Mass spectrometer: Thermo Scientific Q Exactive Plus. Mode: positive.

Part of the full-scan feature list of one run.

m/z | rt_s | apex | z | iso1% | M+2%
88.0757 | 14 | 2.2e6 | - | - | -
88.0757 | 16 | 2.2e6 | - | - | -
88.0757 | 24 | 2.1e6 | - | - | -
89.0597 | 25 | 1.8e6 | - | - | -
158.9613 | 29 | 9.3e5 | - | - | -
88.0757 | 30 | 2.2e6 | - | - | -
86.0960 | 37 | 3.9e6 | - | - | -
84.9595 | 37 | 7.1e5 | - | - | -
228.6137 | 39 | 1.1e6 | - | - | -
139.5271 | 40 | 4.3e6 | - | - | -
143.9968 | 40 | 4.3e6 | - | - | -
92.5410 | 40 | 4.2e6 | - | - | -
239.9664 | 40 | 4.1e6 | - | - | -
84.0808 | 40 | 4.1e6 | - | - | -
167.0127 | 40 | 3.9e6 | - | - | -
99.5310 | 40 | 3.7e6 | - | - | -
101.0251 | 40 | 3.4e6 | - | - | -
92.0427 | 40 | 3.2e6 | 1 | 9 | -
216.9506 | 40 | 2.9e6 | - | - | -
94.5467 | 40 | 2.8e6 | - | - | -
125.0378 | 40 | 2.5e6 | - | - | -
423.9542 | 40 | 2.4e6 | - | - | -
257.9771 | 40 | 2.4e6 | - | - | -
182.9621 | 40 | 2.4e6 | - | - | -
105.0032 | 40 | 2.1e6 | - | - | -
198.9397 | 40 | 2.1e6 | - | - | -
124.0410 | 40 | 2.1e6 | - | - | -
260.0101 | 40 | 2.0e6 | 1 | 25 | -
268.9478 | 40 | 1.9e6 | - | - | -
118.0348 | 40 | 1.9e6 | - | - | -
98.0964 | 40 | 1.9e6 | - | - | -
286.9583 | 40 | 1.8e6 | - | - | -
84.0377 | 40 | 1.8e6 | - | - | -
141.0508 | 40 | 1.7e6 | - | - | -
81.5208 | 40 | 1.7e6 | - | - | -
191.1388 | 40 | 1.5e6 | - | - | -
92.0439 | 40 | 1.5e6 | - | - | -
283.0260 | 40 | 1.3e6 | 1 | 32 | 32
115.0809 | 40 | 1.3e6 | - | - | -
400.9387 | 40 | 1.3e6 | - | - | -
171.0433 | 40 | 1.3e6 | - | - | -
140.0274 | 40 | 1.2e6 | - | - | -
128.5194 | 40 | 1.1e6 | - | - | -
140.5258 | 40 | 1.1e6 | - | - | -
119.1178 | 40 | 1.1e6 | - | - | -
117.0783 | 40 | 1.1e6 | - | - | -
309.9743 | 40 | 1.0e6 | - | - | -
136.0080 | 40 | 1.0e6 | - | - | -
287.9590 | 40 | 1.0e6 | - | - | -
84.0627 | 40 | 9.8e5 | - | - | -
91.0275 | 40 | 9.5e5 | - | - | -
91.0447 | 40 | 9.5e5 | - | - | -
149.5974 | 40 | 9.0e5 | - | - | -
170.0461 | 40 | 8.5e5 | - | - | -
337.9691 | 40 | 8.4e5 | - | - | -
142.0349 | 40 | 8.1e5 | - | - | -
156.0140 | 40 | 8.0e5 | - | - | -
355.9797 | 40 | 7.5e5 | - | - | -
124.0242 | 40 | 6.7e5 | - | - | -
97.9913 | 40 | 6.4e5 | - | - | -
100.5476 | 40 | 6.0e5 | - | - | -
108.0730 | 40 | 5.8e5 | - | - | -
192.0616 | 40 | 5.5e5 | - | - | -
187.0563 | 40 | 5.3e5 | - | - | -
168.0504 | 40 | 5.2e5 | - | - | -
298.1874 | 40 | 5.1e5 | - | - | -
185.0233 | 40 | 4.8e5 | - | - | -
126.5945 | 40 | 4.7e5 | - | - | -
171.0977 | 40 | 2.9e6 | - | - | -
142.0974 | 40 | 2.6e6 | - | - | -
205.1546 | 40 | 2.0e6 | 1 | 13 | -
114.1276 | 40 | 1.7e6 | - | - | -
91.0703 | 40 | 1.7e6 | - | - | -
102.0731 | 40 | 1.5e6 | - | - | -
93.0678 | 40 | 1.1e6 | - | - | -
131.1542 | 40 | 1.1e6 | - | - | -
144.1019 | 40 | 8.2e5 | - | - | -
145.1335 | 40 | 7.7e5 | - | - | -
288.9557 | 40 | 7.3e5 | - | - | -
233.1495 | 40 | 6.9e5 | - | - | -
109.5827 | 40 | 6.7e5 | - | - | -
124.5879 | 40 | 5.6e5 | - | - | -
104.1199 | 40 | 5.5e5 | - | - | -
140.1069 | 40 | 5.3e5 | - | - | -
149.9528 | 40 | 4.9e5 | - | - | -
159.1492 | 41 | 2.0e6 | - | - | -
129.1385 | 41 | 1.7e6 | - | - | -
161.1284 | 41 | 1.6e6 | - | - | -
142.1226 | 41 | 7.4e5 | - | - | -
146.5828 | 42 | 3.7e6 | - | - | -
220.1292 | 42 | 2.7e6 | - | - | -
163.1077 | 42 | 2.3e6 | - | - | -
471.2180 | 42 | 2.3e6 | - | - | -
186.0817 | 42 | 2.2e6 | - | - | -
159.1129 | 42 | 2.0e6 | - | - | -
291.1549 | 42 | 1.6e6 | - | - | -
249.1809 | 42 | 1.5e6 | - | - | -
115.0389 | 42 | 1.5e6 | - | - | -
97.0284 | 42 | 1.5e6 | - | - | -
325.1604 | 42 | 1.4e6 | - | - | -
351.1759 | 42 | 1.3e6 | - | - | -
113.1073 | 42 | 1.1e6 | - | - | -
204.1343 | 42 | 1.1e6 | - | - | -
350.2285 | 42 | 1.0e6 | - | - | -
142.0862 | 42 | 9.4e5 | - | - | -
101.1073 | 42 | 8.4e5 | - | - | -
218.1501 | 42 | 8.2e5 | - | - | -
90.0625 | 42 | 7.2e5 | - | - | -
126.0913 | 42 | 6.8e5 | - | - | -
273.1445 | 42 | 6.4e5 | - | - | -
243.1090 | 42 | 5.3e5 | - | - | -
279.1547 | 42 | 2.7e6 | - | - | -
148.1098 | 42 | 2.6e6 | - | - | -
82.0653 | 42 | 1.3e6 | - | - | -
105.0679 | 42 | 1.2e6 | - | - | -
249.1446 | 42 | 1.1e6 | - | - | -
87.5655 | 42 | 1.0e6 | - | - | -
173.1648 | 42 | 1.0e6 | - | - | -
170.0925 | 42 | 8.0e5 | - | - | -
145.0972 | 42 | 7.6e5 | - | - | -
218.1023 | 42 | 7.2e5 | - | - | -
157.0739 | 42 | 6.5e5 | - | - | -
389.1662 | 42 | 5.7e5 | - | - | -
295.1501 | 42 | 4.9e5 | - | - | -
123.5942 | 42 | 4.7e5 | - | - | -
194.0327 | 43 | 3.8e6 | - | - | -
169.0946 | 43 | 3.6e6 | - | - | -
178.0587 | 43 | 1.6e6 | - | - | -
169.0975 | 44 | 3.4e6 | - | - | -
86.9087 | 44 | 3.2e6 | - | - | -
152.0707 | 44 | 1.3e6 | - | - | -
227.1154 | 44 | 1.2e6 | - | - | -
191.5897 | 44 | 9.8e5 | - | - | -
133.0595 | 45 | 3.5e6 | - | - | -
122.0709 | 45 | 1.8e6 | - | - | -
284.1371 | 45 | 1.8e6 | - | - | -
260.1969 | 45 | 1.8e6 | - | - | -
357.2495 | 45 | 1.3e6 | - | - | -
114.5890 | 45 | 1.2e6 | - | - | -
92.0706 | 45 | 1.1e6 | - | - | -
179.1285 | 45 | 8.0e5 | - | - | -
150.1125 | 45 | 3.1e6 | - | - | -
319.1612 | 45 | 3.0e6 | - | - | -
241.0311 | 45 | 2.4e6 | - | - | -
336.1399 | 45 | 2.0e6 | 1 | 29 | -
262.1397 | 45 | 1.9e6 | - | - | -
122.5864 | 45 | 1.9e6 | - | - | -
176.8940 | 45 | 1.4e6 | - | - | -
99.5837 | 45 | 1.2e6 | - | - | -
234.1085 | 45 | 8.8e5 | - | - | -
276.1554 | 45 | 8.0e5 | - | - | -
232.1656 | 45 | 6.7e5 | - | - | -
303.1662 | 45 | 6.6e5 | - | - | -
466.2141 | 45 | 6.4e5 | - | - | -
189.1346 | 45 | 5.5e5 | - | - | -
201.9336 | 46 | 4.1e6 | - | - | -
255.1339 | 46 | 2.4e6 | - | - | -
216.0572 | 46 | 1.9e6 | - | - | -
116.0342 | 46 | 1.8e6 | - | - | -
323.1449 | 46 | 1.1e6 | - | - | -
238.0921 | 46 | 1.0e6 | - | - | -
230.1023 | 46 | 9.6e5 | - | - | -
194.1023 | 46 | 9.4e5 | - | - | -
105.0678 | 46 | 8.8e5 | - | - | -
91.0520 | 46 | 8.4e5 | - | - | -
309.1294 | 46 | 8.1e5 | - | - | -
291.1373 | 46 | 7.5e5 | - | - | -
136.5896 | 46 | 6.5e5 | - | - | -
231.0650 | 46 | 5.5e5 | - | - | -
252.1078 | 47 | 4.2e6 | - | - | -
186.0163 | 47 | 4.1e6 | - | - | -
85.0479 | 47 | 4.1e6 | - | - | -
206.1024 | 47 | 4.1e6 | - | - | -
381.0792 | 47 | 3.8e6 | 1 | 15 | -
300.1289 | 47 | 3.4e6 | - | - | -
259.1401 | 47 | 3.1e6 | - | - | -
177.1003 | 47 | 2.7e6 | - | - | -
177.0870 | 47 | 2.7e6 | - | - | -
256.1027 | 47 | 2.4e6 | - | - | -
191.0662 | 47 | 2.1e6 | - | - | -
149.0578 | 47 | 2.0e6 | - | - | -
157.0973 | 47 | 2.0e6 | - | - | -
273.1557 | 47 | 1.8e6 | - | - | -
543.1316 | 47 | 1.8e6 | - | - | -
652.2294 | 47 | 1.6e6 | - | - | -
369.0793 | 47 | 1.5e6 | - | - | -
179.1160 | 47 | 1.5e6 | - | - | -
131.0338 | 47 | 1.5e6 | - | - | -
289.1507 | 47 | 1.5e6 | - | - | -
258.1093 | 47 | 1.4e6 | - | - | -
301.1507 | 47 | 1.4e6 | - | - | -
238.1287 | 47 | 1.3e6 | - | - | -
234.0972 | 47 | 1.2e6 | - | - | -
286.1132 | 47 | 1.2e6 | - | - | -
302.1347 | 47 | 1.1e6 | - | - | -
295.1136 | 47 | 1.1e6 | - | - | -
291.1186 | 47 | 1.0e6 | - | - | -
178.0710 | 47 | 1.0e6 | - | - | -
284.0800 | 47 | 9.0e5 | - | - | -
208.1180 | 47 | 9.0e5 | - | - | -
